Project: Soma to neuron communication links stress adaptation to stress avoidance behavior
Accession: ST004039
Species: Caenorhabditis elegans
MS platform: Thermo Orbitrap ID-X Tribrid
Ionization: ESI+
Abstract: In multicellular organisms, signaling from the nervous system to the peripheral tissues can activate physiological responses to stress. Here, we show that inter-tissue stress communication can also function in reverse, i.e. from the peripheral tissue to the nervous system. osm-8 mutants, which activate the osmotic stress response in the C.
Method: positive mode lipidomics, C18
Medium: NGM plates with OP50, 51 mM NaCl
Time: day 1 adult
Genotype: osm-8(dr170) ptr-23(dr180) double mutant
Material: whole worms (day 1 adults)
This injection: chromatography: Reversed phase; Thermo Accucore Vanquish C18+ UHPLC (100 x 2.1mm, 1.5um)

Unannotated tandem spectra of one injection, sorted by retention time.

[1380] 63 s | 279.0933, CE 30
109.101/18% 149.024/29% 259.767/15% 279.093/100%

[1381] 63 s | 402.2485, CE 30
88.112/85% 91.082/78% 99.043/74% 102.127/100%

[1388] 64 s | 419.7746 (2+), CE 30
88.112/4% 99.045/5% 102.092/4% 119.086/9% 120.089/9% 123.117/43% 126.516/3% 140.144/12% 159.065/7% 166.157/3% 171.125/5% 184.133/4% 202.107/34% 212.164/24% 216.123/55% 217.126/8% 236.102/21% 245.146/4% 258.172/8% 284.185/7% 291.194/7% 298.201/4% 312.714/100% 312.761/5% 313.216/33% 341.243/11% 342.248/5% 376.259/23% 419.773/81% 423.322/6% 485.287/11% 541.347/25% 542.355/5% 584.390/7% 699.407/12% 700.413/4%

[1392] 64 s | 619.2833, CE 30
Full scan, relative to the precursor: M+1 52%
116.850/10% 183.176/10% 184.073/21% 205.079/100% 257.299/10% 436.343/10% 566.695/10%

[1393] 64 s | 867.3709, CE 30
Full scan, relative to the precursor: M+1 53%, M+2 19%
93.007/3% 184.073/22% 437.125/4% 437.192/17% 453.167/100% 454.167/4% 469.957/3% 568.730/4%

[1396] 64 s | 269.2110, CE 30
97.101/69% 109.101/80% 111.045/46% 111.080/70% 121.102/65% 123.116/97% 125.145/45% 127.112/77% 135.116/66% 137.096/51% 137.133/100% 139.112/73% 151.111/54% 153.127/55% 165.091/70% 233.189/57% 247.758/47% 251.199/85%

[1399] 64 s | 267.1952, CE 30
109.100/71% 123.081/100% 123.116/73% 135.118/78% 169.085/61% 232.175/60% 249.183/65%

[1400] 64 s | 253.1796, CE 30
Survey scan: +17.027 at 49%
89.069/37% 109.101/41% 121.101/67% 123.080/46% 123.117/68% 167.107/78% 193.158/50% 235.169/100% 253.182/67%

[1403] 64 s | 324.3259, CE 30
65.250/4% 324.326/100%

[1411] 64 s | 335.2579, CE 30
66.887/52% 90.907/65% 90.915/61% 113.059/54% 123.081/87% 235.088/100% 237.248/57%

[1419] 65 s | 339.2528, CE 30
77.965/98% 83.049/89% 84.058/89% 153.127/100% 153.977/97%

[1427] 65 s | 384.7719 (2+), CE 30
88.112/19% 102.091/45% 111.080/6% 119.084/7% 123.117/19% 142.164/6% 162.837/7% 184.133/12% 193.140/7% 202.108/13% 234.178/18% 264.669/7% 269.833/7% 284.683/28% 314.712/12% 334.729/65% 335.230/16% 384.772/100% 442.030/7% 486.275/7% 538.798/7% 585.375/24% 680.848/6%

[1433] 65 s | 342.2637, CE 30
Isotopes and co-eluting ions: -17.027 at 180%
88.112/81% 113.887/32% 131.442/35% 342.262/100%

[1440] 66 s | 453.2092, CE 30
87.934/12% 225.942/10% 283.114/57% 298.203/15% 299.205/35% 381.188/29% 453.215/100%

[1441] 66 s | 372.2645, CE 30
88.112/100% 159.068/60% 198.108/51% 232.871/54% 291.856/51% 372.267/96%

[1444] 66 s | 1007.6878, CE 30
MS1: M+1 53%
111.967/6% 140.143/8% 166.160/6% 184.072/10% 184.169/28% 285.182/6% 341.244/21% 385.269/7% 423.324/8% 467.351/10% 624.426/13% 706.499/8% 907.610/7% 1007.688/100%

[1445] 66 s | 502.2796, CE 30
88.112/100%

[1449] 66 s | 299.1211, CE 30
65.088/15% 89.974/12% 113.096/20% 204.821/12% 281.111/100%

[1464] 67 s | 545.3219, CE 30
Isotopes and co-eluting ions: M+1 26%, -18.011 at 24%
131.118/100% 146.888/2%

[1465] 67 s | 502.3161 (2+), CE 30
113.059/5% 119.086/6% 123.117/16% 140.143/18% 184.134/4% 184.169/8% 202.106/12% 284.187/5% 284.682/6% 285.183/4% 302.196/4% 312.715/12% 313.217/6% 334.729/23% 335.230/15% 341.241/13% 353.752/21% 354.256/6% 375.766/9% 385.274/3% 434.289/8% 434.782/3% 454.305/12% 454.805/10% 455.305/4% 485.034/3% 485.284/5% 486.286/4% 504.348/100% 504.849/63% 505.351/23% 541.350/5% 585.373/16% 586.381/4% 824.513/5% 868.550/4%

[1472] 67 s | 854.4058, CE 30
184.074/39% 255.799/6% 437.194/61% 438.196/99% 439.200/100% 440.200/36% 566.810/6%

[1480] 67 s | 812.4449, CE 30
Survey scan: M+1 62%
109.980/3% 184.074/11% 187.977/3% 398.242/100% 399.246/5%

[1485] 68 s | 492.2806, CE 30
88.112/63% 141.090/69% 149.911/55% 351.251/100%

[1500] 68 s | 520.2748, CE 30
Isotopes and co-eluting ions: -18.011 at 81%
106.086/18% 113.060/100% 244.122/4% 438.196/7%

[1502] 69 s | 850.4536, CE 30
184.074/2% 437.193/100%

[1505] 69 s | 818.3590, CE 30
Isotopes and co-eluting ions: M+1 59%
113.059/100% 141.054/3% 142.135/2% 173.096/16% 184.073/13% 305.155/4% 306.363/2%

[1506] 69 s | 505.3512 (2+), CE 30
123.117/24% 140.143/34% 149.671/13% 184.170/17% 202.108/21% 284.185/23% 312.715/19% 313.216/13% 335.230/31% 341.247/24% 354.253/25% 375.765/13% 454.807/51% 455.309/18% 505.352/100% 585.382/17% 586.384/17% 825.519/15% 869.545/16%

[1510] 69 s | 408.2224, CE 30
53.474/100% 64.747/99% 87.822/96% 127.938/87% 365.405/91% 365.750/87%

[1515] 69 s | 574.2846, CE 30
104.107/51% 181.844/42% 184.073/100%

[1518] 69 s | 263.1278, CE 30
75.082/40% 109.101/50% 113.060/51% 206.063/56% 263.125/100%

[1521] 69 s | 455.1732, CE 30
127.935/28% 142.054/28% 392.404/26% 455.168/100%

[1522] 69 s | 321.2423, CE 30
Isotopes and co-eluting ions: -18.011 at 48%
57.905/68% 122.054/87% 149.823/94% 154.987/78% 242.098/68% 321.244/100%

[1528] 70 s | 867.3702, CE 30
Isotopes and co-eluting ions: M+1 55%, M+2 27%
152.813/2% 184.073/16% 295.303/2% 411.074/2% 437.194/20% 453.168/100% 454.169/6%

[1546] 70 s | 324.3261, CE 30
68.010/50% 193.046/52% 208.913/57% 324.329/100%

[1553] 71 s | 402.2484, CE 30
92.933/94% 181.064/94% 188.070/95% 310.314/100% 382.878/88%

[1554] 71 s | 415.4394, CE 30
119.085/100% 120.089/6% 135.080/3%

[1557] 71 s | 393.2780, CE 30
124.918/2% 130.862/2% 141.898/2% 253.129/3% 376.260/100% 376.307/3% 377.258/3%

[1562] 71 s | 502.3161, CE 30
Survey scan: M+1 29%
88.112/100%

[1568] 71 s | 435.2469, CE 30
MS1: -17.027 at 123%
115.928/5% 119.085/100% 120.089/82% 121.092/25% 135.081/27% 136.083/33% 137.085/11% 249.149/5%

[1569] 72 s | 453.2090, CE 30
50.993/27% 108.993/31% 170.934/22% 283.115/100% 351.849/25% 381.188/66%
